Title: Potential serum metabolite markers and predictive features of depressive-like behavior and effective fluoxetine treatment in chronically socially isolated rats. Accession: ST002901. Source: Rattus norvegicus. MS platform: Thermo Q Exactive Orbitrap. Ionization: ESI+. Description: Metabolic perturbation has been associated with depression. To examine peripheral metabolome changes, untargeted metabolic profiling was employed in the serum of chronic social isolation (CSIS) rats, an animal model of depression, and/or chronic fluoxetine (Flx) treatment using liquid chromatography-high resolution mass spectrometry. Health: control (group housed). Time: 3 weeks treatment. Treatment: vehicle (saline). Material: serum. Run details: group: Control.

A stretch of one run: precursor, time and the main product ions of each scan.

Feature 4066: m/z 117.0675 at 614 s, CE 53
{58.0655, 7} {59.0733, 3} {70.0654, 28} {71.0687, 100}

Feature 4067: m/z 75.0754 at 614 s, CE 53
{73.0602, 2} {75.0758, 100}

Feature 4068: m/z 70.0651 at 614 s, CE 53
{54.0425, 100}

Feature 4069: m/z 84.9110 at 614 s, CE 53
{84.9115, 100}

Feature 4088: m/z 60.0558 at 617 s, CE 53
{60.0561, 100} {60.0812, 3}

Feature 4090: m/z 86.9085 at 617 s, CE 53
{86.9089, 100}

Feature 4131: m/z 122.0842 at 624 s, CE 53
{75.0759, 100} {122.0850, 14}

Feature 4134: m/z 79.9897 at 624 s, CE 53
{53.5456, 86} {54.0342, 100} {66.7151, 74} {74.5048, 81}

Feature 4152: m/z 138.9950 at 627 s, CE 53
{54.9325, 52} {92.1106, 98} {95.0687, 100} {111.0636, 66}

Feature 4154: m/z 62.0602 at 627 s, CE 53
{54.2844, 2} {55.3032, 2} {62.0604, 100}

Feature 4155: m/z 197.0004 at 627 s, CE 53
{55.9035, 68} {71.0308, 59} {72.9374, 76} {133.8454, 75} {156.0427, 100}

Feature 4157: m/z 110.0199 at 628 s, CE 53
{53.1374, 88} {56.1724, 92} {94.5848, 91} {94.6320, 100}
